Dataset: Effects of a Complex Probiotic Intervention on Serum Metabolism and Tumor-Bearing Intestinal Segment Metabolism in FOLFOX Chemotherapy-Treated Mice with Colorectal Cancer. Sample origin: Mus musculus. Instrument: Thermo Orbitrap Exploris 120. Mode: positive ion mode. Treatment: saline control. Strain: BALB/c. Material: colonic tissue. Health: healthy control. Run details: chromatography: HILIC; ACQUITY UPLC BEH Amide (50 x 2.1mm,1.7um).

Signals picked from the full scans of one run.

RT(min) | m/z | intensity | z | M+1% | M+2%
3.55 | 379.007 | 7.6e5 | - | - | -
3.55 | 101.071 | 6.7e5 | - | - | -
3.55 | 359.091 | 5.9e5 | - | - | -
3.55 | 204.003 | 4.5e5 | - | - | -
3.55 | 224.068 | 4.0e5 | - | - | -
3.55 | 88.112 | 3.7e5 | - | - | -
3.55 | 400.989 | 3.6e5 | - | - | -
3.55 | 152.070 | 3.3e5 | - | - | -
3.55 | 297.999 | 3.1e5 | - | - | -
3.55 | 381.073 | 3.0e5 | - | - | -
3.55 | 231.108 | 2.9e5 | - | - | -
3.55 | 276.018 | 2.6e5 | - | - | -
3.55 | 244.100 | 2.5e5 | - | - | -
3.55 | 402.969 | 2.5e5 | - | - | -
3.55 | 140.118 | 2.3e5 | - | - | -
3.55 | 358.979 | 2.3e5 | - | - | -
3.55 | 381.982 | 2.3e5 | - | - | -
3.55 | 260.124 | 2.1e5 | - | - | -
3.55 | 184.073 | 2.0e5 | - | - | -
3.55 | 424.951 | 1.8e5 | - | - | -
3.55 | 207.014 | 1.8e5 | - | - | -
3.55 | 125.071 | 1.5e5 | - | - | -
3.55 | 268.988 | 1.5e5 | - | - | -
3.55 | 111.055 | 1.5e5 | - | - | -
3.56 | 97.076 | 6.7e5 | - | - | -
3.56 | 88.047 | 4.9e5 | - | - | -
3.56 | 129.102 | 2.1e5 | - | - | -
3.56 | 80.049 | 1.9e5 | - | - | -
3.56 | 210.112 | 1.9e5 | - | - | -
3.56 | 145.108 | 1.8e5 | - | - | -
3.56 | 71.060 | 1.5e5 | - | - | -
3.57 | 148.096 | 1.1e6 | - | - | -
3.57 | 106.050 | 9.2e5 | - | - | -
3.57 | 172.097 | 5.6e5 | - | - | -
3.57 | 150.014 | 5.5e5 | - | - | -
3.57 | 109.102 | 3.8e5 | - | - | -
3.57 | 128.070 | 3.3e5 | - | - | -
3.57 | 337.981 | 2.8e5 | - | - | -
3.57 | 232.017 | 2.7e5 | - | - | -
3.57 | 318.065 | 2.5e5 | - | - | -
3.57 | 277.960 | 2.2e5 | - | - | -
3.57 | 255.978 | 2.0e5 | - | - | -
3.57 | 253.999 | 1.9e5 | - | - | -
3.57 | 359.963 | 1.8e5 | - | - | -
3.57 | 340.047 | 1.6e5 | - | - | -
3.58 | 83.060 | 2.3e6 | - | - | -
3.58 | 89.107 | 1.3e6 | - | - | -
3.58 | 133.061 | 8.8e5 | - | - | -
3.58 | 255.097 | 7.3e5 | - | - | -
3.58 | 144.982 | 7.3e5 | - | - | -
3.58 | 276.155 | 4.6e5 | - | - | -
3.58 | 247.129 | 4.1e5 | - | - | -
3.58 | 203.114 | 3.6e5 | - | - | -
3.58 | 146.980 | 3.5e5 | - | - | -
3.58 | 216.134 | 3.3e5 | - | - | -
3.58 | 187.071 | 2.8e5 | - | - | -
3.58 | 209.128 | 2.5e5 | - | - | -
3.58 | 202.143 | 2.5e5 | - | - | -
3.58 | 123.055 | 2.2e5 | - | - | -
3.58 | 151.061 | 1.9e5 | - | - | -
3.58 | 318.191 | 1.9e5 | - | - | -
3.58 | 106.086 | 1.9e5 | - | - | -
3.58 | 166.086 | 1.5e5 | - | - | -
3.58 | 170.129 | 1.5e5 | - | - | -
3.58 | 171.995 | 1.5e5 | - | - | -
3.59 | 231.170 | 1.2e6 | - | - | -
3.59 | 244.075 | 9.7e5 | - | - | -
3.59 | 745.420 | 8.9e5 | 1 | 38 | -
3.59 | 262.128 | 8.3e5 | - | - | -
3.59 | 261.101 | 8.0e5 | - | - | -
3.59 | 145.097 | 8.0e5 | - | - | -
3.59 | 283.083 | 6.3e5 | - | - | -
3.59 | 199.048 | 6.0e5 | - | - | -
3.59 | 131.081 | 5.8e5 | - | - | -
3.59 | 95.060 | 5.6e5 | - | - | -
3.59 | 297.144 | 5.0e5 | - | - | -
3.59 | 174.112 | 3.9e5 | - | - | -
3.59 | 304.198 | 2.2e5 | - | - | -
3.59 | 114.077 | 1.6e5 | - | - | -
3.59 | 299.057 | 1.5e5 | - | - | -
3.59 | 220.106 | 1.5e5 | - | - | -
3.60 | 243.011 | 8.6e5 | - | - | -
3.60 | 182.081 | 5.9e5 | - | - | -
3.60 | 274.274 | 5.4e5 | - | - | -
3.60 | 213.098 | 4.2e5 | - | - | -
3.60 | 221.030 | 4.2e5 | - | - | -
3.60 | 257.161 | 2.7e5 | - | - | -
3.60 | 361.942 | 2.4e5 | - | - | -
3.60 | 218.149 | 1.9e5 | - | - | -
3.60 | 238.999 | 1.5e5 | - | - | -
3.60 | 226.210 | 1.5e5 | - | - | -
3.61 | 147.115 | 1.7e6 | - | - | -
3.61 | 406.132 | 3.4e5 | - | - | -
3.61 | 443.202 | 2.4e5 | - | - | -
3.61 | 295.970 | 2.3e5 | - | - | -
3.61 | 317.193 | 1.7e5 | - | - | -
3.61 | 335.869 | 1.7e5 | - | - | -
3.62 | 177.024 | 6.4e5 | - | - | -
3.62 | 164.930 | 2.5e5 | - | - | -
3.62 | 246.181 | 2.4e5 | - | - | -
3.62 | 171.113 | 2.1e5 | - | - | -
3.62 | 301.151 | 1.9e5 | - | - | -
3.62 | 196.097 | 1.9e5 | - | - | -
3.62 | 389.214 | 1.9e5 | - | - | -
3.62 | 334.961 | 1.8e5 | - | - | -
3.62 | 913.991 | 1.8e5 | 2 | 103 | -
3.62 | 243.109 | 1.8e5 | - | - | -
3.62 | 355.154 | 1.5e5 | - | - | -
3.64 | 274.187 | 2.1e6 | - | - | -
3.64 | 190.107 | 1.4e6 | - | - | -
3.64 | 170.092 | 9.3e5 | - | - | -
3.64 | 277.151 | 5.4e5 | - | - | -
3.64 | 174.149 | 5.2e5 | - | - | -
3.64 | 172.133 | 4.1e5 | - | - | -
3.64 | 228.997 | 3.6e5 | - | - | -
3.64 | 181.028 | 3.5e5 | - | - | -
3.64 | 156.076 | 2.5e5 | - | - | -
3.64 | 259.140 | 2.1e5 | - | - | -
3.64 | 284.160 | 2.0e5 | - | - | -
3.64 | 345.224 | 2.0e5 | - | - | -
3.64 | 330.189 | 1.9e5 | - | - | -
3.64 | 188.128 | 1.8e5 | - | - | -
3.64 | 310.004 | 1.8e5 | - | - | -
3.64 | 249.983 | 1.7e5 | - | - | -
3.64 | 270.120 | 1.6e5 | - | - | -
3.65 | 175.119 | 1.5e6 | 1 | 8 | -
3.65 | 228.001 | 1.1e6 | - | - | -
3.65 | 107.967 | 8.4e5 | - | - | -
3.65 | 171.088 | 8.2e5 | - | - | -
3.65 | 157.083 | 5.3e5 | - | - | -
3.65 | 213.123 | 4.9e5 | - | - | -
3.65 | 188.993 | 4.4e5 | - | - | -
3.65 | 122.081 | 3.5e5 | - | - | -
3.65 | 91.050 | 3.4e5 | - | - | -
3.65 | 442.277 | 2.0e5 | - | - | -
3.65 | 310.176 | 1.5e5 | - | - | -
3.66 | 146.165 | 2.7e6 | - | - | -
3.66 | 132.102 | 2.5e6 | - | - | -
3.66 | 102.091 | 1.7e6 | - | - | -
3.66 | 434.189 | 9.9e5 | - | - | -
3.66 | 184.037 | 9.2e5 | - | - | -
3.66 | 166.026 | 5.3e5 | - | - | -
3.67 | 365.069 | 1.7e6 | - | - | -
3.68 | 161.130 | 2.8e6 | - | - | -
3.68 | 622.172 | 2.8e6 | - | - | -
3.68 | 298.063 | 2.0e6 | - | - | -
3.68 | 579.184 | 1.4e6 | - | - | -
3.68 | 621.178 | 1.2e6 | - | - | -
3.68 | 408.642 | 1.2e6 | - | - | -
3.69 | 417.235 | 2.8e6 | - | - | -
3.69 | 88.256 | 2.8e6 | - | - | -
3.69 | 810.272 | 2.8e6 | - | - | -
3.69 | 86.096 | 1.7e6 | - | - | -
3.69 | 707.736 | 1.6e6 | - | - | -
3.69 | 71.073 | 1.6e6 | - | - | -
3.69 | 124.998 | 1.4e6 | - | - | -
3.69 | 98.986 | 1.4e6 | - | - | -
3.69 | 580.185 | 1.0e6 | - | - | -
3.69 | 98.983 | 1.0e6 | - | - | -
3.69 | 71.074 | 5.8e5 | - | - | -
3.69 | 90.034 | 3.8e5 | - | - | -
3.70 | 545.181 | 2.1e6 | - | - | -
3.70 | 261.605 | 1.5e6 | - | - | -
3.70 | 240.100 | 1.2e6 | - | - | -
3.70 | 627.172 | 9.7e5 | - | - | -
3.70 | 86.098 | 8.9e5 | - | - | -
3.71 | 384.065 | 2.3e6 | - | - | -
3.71 | 386.120 | 2.1e6 | - | - | -
3.71 | 539.155 | 1.7e6 | - | - | -
3.71 | 521.143 | 1.5e6 | - | - | -
3.71 | 176.092 | 1.1e6 | - | - | -
3.71 | 469.170 | 6.8e5 | - | - | -
3.72 | 266.076 | 2.8e6 | - | - | -
3.72 | 282.050 | 1.8e6 | - | - | -
3.72 | 244.094 | 1.7e6 | - | - | -
3.72 | 227.081 | 1.3e6 | - | - | -
3.72 | 440.061 | 6.5e5 | - | - | -
3.72 | 344.073 | 6.0e5 | - | - | -
3.72 | 426.112 | 5.0e5 | - | - | -
3.74 | 473.166 | 1.7e6 | - | - | -
3.74 | 646.176 | 1.4e6 | - | - | -
3.74 | 732.185 | 1.2e6 | - | - | -
3.74 | 225.100 | 1.2e6 | - | - | -
3.74 | 274.188 | 1.1e6 | - | - | -
3.74 | 463.122 | 1.1e6 | - | - | -
3.74 | 480.155 | 8.4e5 | - | - | -
3.74 | 189.123 | 8.3e5 | - | - | -
3.74 | 302.145 | 5.3e5 | - | - | -
3.74 | 708.147 | 3.7e5 | - | - | -
3.75 | 668.157 | 2.9e6 | - | - | -
3.75 | 195.003 | 2.5e6 | - | - | -
3.75 | 198.052 | 2.4e6 | - | - | -
3.75 | 136.064 | 2.2e6 | - | - | -
3.75 | 84.044 | 2.1e6 | - | - | -
3.75 | 304.161 | 2.0e6 | - | - | -
3.75 | 497.065 | 1.8e6 | - | - | -
3.75 | 712.120 | 1.8e6 | - | - | -
3.75 | 254.019 | 1.6e6 | - | - | -
3.75 | 176.103 | 1.6e6 | - | - | -
3.75 | 276.001 | 1.2e6 | - | - | -
